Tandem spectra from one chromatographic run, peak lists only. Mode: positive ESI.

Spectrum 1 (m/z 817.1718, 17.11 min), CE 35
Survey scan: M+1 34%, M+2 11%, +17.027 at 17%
strong (>30%): 485.3019 686.7092
medium (5-30%): 326.1068 369.1951 470.3417 572.1753 664.8947 734.7245 744.8143

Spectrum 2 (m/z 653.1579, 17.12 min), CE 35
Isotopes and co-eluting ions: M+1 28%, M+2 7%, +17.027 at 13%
strong (>30%): 572.4899 620.4136
medium (5-30%): 423.5073

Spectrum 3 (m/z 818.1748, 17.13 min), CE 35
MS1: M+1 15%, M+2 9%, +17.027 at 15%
strong (>30%): 472.3607 679.9245 736.4608 777.7856 786.5165
medium (5-30%): 415.2074 455.2986 642.2607 665.9540 673.5106 687.8497 722.5386 727.9041 743.7409 744.5875 801.4046 808.3896
weak (<5%): 664.3300 665.2904 780.6138 803.0327

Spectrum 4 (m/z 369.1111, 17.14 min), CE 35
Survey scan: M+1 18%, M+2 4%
strong (>30%): 207.0863
weak (<5%): 130.1069

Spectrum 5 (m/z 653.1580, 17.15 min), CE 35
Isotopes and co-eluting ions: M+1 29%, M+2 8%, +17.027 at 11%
strong (>30%): 351.1469 408.2064 572.8051 607.3870 625.6330
medium (5-30%): 634.0599

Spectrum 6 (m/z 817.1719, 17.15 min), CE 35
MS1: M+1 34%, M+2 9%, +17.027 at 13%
strong (>30%): 369.3067 439.3871 673.1533 677.3270 717.6508 755.4711 769.9281 780.3859 799.4260
medium (5-30%): 438.4595 474.3354 679.7034 734.6827 740.3132

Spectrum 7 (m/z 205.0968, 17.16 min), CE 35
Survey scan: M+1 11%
strong (>30%): 188.0902

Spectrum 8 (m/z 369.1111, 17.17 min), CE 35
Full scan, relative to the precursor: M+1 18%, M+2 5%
strong (>30%): 207.0651

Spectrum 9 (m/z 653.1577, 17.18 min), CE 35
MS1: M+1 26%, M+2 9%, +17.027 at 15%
strong (>30%): 369.0701 573.1131
medium (5-30%): 195.1353 315.0903 343.2761 440.4292 441.2165

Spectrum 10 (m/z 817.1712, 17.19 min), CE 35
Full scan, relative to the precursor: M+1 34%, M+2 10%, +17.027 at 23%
strong (>30%): 466.3806 553.4071 635.9588 667.0549 672.9172 685.6794 742.6939
medium (5-30%): 427.6870 456.5235 517.5201 552.1691 560.4267 678.0102 684.1991 729.4753 743.6592 772.7708 795.4711 798.2842
weak (<5%): 670.0925

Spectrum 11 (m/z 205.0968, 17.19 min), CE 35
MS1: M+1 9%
strong (>30%): 188.0765

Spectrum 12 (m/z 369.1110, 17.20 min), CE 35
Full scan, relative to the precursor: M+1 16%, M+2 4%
strong (>30%): 207.0802

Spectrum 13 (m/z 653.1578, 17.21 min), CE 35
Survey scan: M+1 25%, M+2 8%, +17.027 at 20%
strong (>30%): 447.3676 513.3143 607.3358 610.5180 621.4154 635.1870
medium (5-30%): 572.5623 573.4512

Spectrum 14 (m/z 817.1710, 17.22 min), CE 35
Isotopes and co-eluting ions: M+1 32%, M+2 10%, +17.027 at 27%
strong (>30%): 678.4333 686.9871 742.3483 743.3736 786.3192 794.9538
medium (5-30%): 368.9791 385.3145 568.1710 591.0329 665.3464 686.1187 718.9141 721.6060 734.6034 784.3472

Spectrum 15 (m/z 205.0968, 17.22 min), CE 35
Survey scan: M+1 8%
strong (>30%): 188.0886

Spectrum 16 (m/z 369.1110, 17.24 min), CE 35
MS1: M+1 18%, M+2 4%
strong (>30%): 207.1031

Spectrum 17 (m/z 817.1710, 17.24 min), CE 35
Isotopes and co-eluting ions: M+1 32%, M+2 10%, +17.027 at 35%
strong (>30%): 549.6895 579.9539 627.2211 671.6938 672.3810 686.2758 686.8937 720.5860 735.8957 742.5220 743.4402 785.6380 800.2247
medium (5-30%): 251.1904 294.1921 303.1969 308.1640 379.9647 407.4034 440.1835 441.7369 529.0336 568.4417 605.2330 654.3320 673.0842 757.3058 808.4877

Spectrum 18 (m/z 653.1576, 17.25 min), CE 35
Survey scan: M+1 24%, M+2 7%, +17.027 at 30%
strong (>30%): 441.3498 477.1816 605.3836 607.1536 621.3168
medium (5-30%): 195.0400 361.7380 371.2934 397.2671 431.3420 440.2449 477.8793 481.5802 487.0618 490.2926 522.1445 555.0784 573.2739 623.5179 636.4994

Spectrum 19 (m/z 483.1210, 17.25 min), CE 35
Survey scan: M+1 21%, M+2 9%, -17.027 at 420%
strong (>30%): 320.6963 331.9784 438.4153 464.9373 466.1909
medium (5-30%): 213.1946 283.2355 319.2399 323.2417 360.2066 450.9988 459.3319 464.0079

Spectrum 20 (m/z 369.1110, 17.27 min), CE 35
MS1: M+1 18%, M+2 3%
strong (>30%): 207.0519
weak (<5%): 130.1696

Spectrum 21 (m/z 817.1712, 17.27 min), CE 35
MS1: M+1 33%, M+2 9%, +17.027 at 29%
strong (>30%): 687.1353 743.3979
medium (5-30%): 325.0204 508.7936 575.2017 613.3204 640.2034 672.9506 678.7714 708.5372 729.3922 734.1230 738.9730 764.9880 771.1429 789.2895 793.4122 808.1383
weak (<5%): 609.4724

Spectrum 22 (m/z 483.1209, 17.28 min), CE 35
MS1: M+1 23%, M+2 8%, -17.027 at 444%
strong (>30%): 465.4085 474.3006
medium (5-30%): 318.8433 321.2621 323.0595 351.2184 441.9465 459.7174 466.1808
weak (<5%): 284.0881 287.1873 305.2199 341.3157 473.2338

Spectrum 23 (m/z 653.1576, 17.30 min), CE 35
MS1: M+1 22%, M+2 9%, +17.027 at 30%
strong (>30%): 607.2061
medium (5-30%): 300.8383 302.8588 310.3535 382.2872 487.1498 491.2102 497.0464 515.9519 555.4402 572.9506 625.4091 634.4897
weak (<5%): 195.1433 370.0676 635.1998

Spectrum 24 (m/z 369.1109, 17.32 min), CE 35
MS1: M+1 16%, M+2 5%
strong (>30%): 207.1847
weak (<5%): 130.1419

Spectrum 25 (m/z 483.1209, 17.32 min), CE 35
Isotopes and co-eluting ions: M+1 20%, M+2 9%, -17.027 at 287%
strong (>30%): 384.8193 465.3414
medium (5-30%): 152.0898 195.0139 246.1478 283.0576 286.2603 321.2227 336.1256 351.4055 363.1911 400.7910 418.9515 442.0461 448.9561 451.2331 466.1523 475.3716
weak (<5%): 359.1973 425.2564 447.0728 454.0092

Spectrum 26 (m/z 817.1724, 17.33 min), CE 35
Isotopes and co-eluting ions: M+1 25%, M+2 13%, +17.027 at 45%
strong (>30%): 686.9012 720.2656 743.0556 793.9444 800.2054
medium (5-30%): 396.4886 440.0903 442.2267 453.5443 457.4597 467.2669 473.0464 515.7920 553.2088 591.9275 598.2886 621.3969 663.3773 664.9011 672.9781 687.9962 702.3937 729.6252 744.4824 753.8499 766.9090 777.0830 780.3094 785.6564 793.3443 794.8127 807.3240
weak (<5%): 463.3511 485.1492

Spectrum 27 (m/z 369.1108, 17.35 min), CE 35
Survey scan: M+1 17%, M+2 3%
strong (>30%): 207.0795
medium (5-30%): 130.1425

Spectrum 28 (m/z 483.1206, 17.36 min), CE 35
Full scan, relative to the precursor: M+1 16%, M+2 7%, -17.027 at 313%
strong (>30%): 465.1220
medium (5-30%): 219.2652 233.2750 283.3233 297.0308 361.1036 376.3959 377.2245 393.2558 413.1096 417.4037 426.4063 442.1555 448.6924 457.6809 459.0052 465.9179 471.8968
weak (<5%): 361.9933 398.7531 423.1988 474.2170

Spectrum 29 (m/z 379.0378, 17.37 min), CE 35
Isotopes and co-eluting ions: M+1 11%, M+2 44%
strong (>30%): 310.9760
medium (5-30%): 309.9790

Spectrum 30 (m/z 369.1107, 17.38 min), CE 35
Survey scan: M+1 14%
strong (>30%): 207.0884

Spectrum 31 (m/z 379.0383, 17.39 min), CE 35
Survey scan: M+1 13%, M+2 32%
strong (>30%): 309.9258 310.9157

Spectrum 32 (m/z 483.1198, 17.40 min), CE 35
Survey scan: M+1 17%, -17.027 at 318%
strong (>30%): 464.9732 465.6961
medium (5-30%): 172.0884 188.0256 245.0503 271.9499 276.2979 321.1453 331.3453 354.3017 362.1416 370.3176 371.3554 387.2013 394.1076 440.0887 441.7488 452.8927 466.4465
weak (<5%): 375.2986

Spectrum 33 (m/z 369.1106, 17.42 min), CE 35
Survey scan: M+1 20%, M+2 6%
strong (>30%): 207.1243
medium (5-30%): 249.1917 328.1772 333.1915 351.0783
weak (<5%): 346.1339

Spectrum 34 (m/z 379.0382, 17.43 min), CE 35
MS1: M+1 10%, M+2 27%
strong (>30%): 311.0170
medium (5-30%): 309.9257

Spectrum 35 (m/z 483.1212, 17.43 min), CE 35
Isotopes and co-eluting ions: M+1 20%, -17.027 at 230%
strong (>30%): 353.8935 455.2084 465.0867 465.8070 473.8792
medium (5-30%): 175.0674 208.0418 216.8551 270.9850 283.2462 321.1547 336.1868 362.3051 364.9702 366.2371 369.2649 378.1495 388.3090 401.7952 407.9443 410.3350 417.4652 425.2729 437.0510 442.0487 452.2691 453.2778 463.0834 464.3920 475.0724
weak (<5%): 179.0100 398.1458 448.0781

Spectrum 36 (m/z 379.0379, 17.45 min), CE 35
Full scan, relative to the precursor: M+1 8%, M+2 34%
strong (>30%): 309.9679 310.9514

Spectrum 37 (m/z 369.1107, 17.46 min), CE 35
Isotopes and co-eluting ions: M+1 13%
strong (>30%): 207.0890
medium (5-30%): 130.0724 249.1777 327.3826
weak (<5%): 351.2256

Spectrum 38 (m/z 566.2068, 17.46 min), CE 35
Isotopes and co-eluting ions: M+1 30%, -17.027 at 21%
strong (>30%): 207.1771 225.2102 273.2312
medium (5-30%): 175.2164 210.0434 351.2755 354.1950 367.2571 368.8735 377.8391 380.4570 396.3636 404.1719 433.4105 434.9451 435.6863 468.3173 485.8000 486.4360 502.0141 518.3498 530.6870 538.1426 547.4772 548.3837 554.6157
weak (<5%): 215.2077 318.1270

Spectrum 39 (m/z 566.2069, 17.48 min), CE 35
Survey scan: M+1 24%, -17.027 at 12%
strong (>30%): 225.0591 486.2856 548.4063
medium (5-30%): 207.0126 351.2168 368.9428 384.9094 386.1851 386.8046 437.9516 453.2308 464.8082 467.2733 468.3527 485.2675 538.4695 557.0748
weak (<5%): 291.2534 512.5854

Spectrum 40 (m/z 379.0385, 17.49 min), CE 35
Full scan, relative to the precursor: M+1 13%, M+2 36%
strong (>30%): 309.9803 310.9672

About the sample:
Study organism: Brassica oleracea var. capitata
MS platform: LTQ-FT (Thermo Fisher Scientific)
Sample: organism: Brassica oleracea var. capitata; cultivar: Kinkei201gou; tissue: leaf
Project: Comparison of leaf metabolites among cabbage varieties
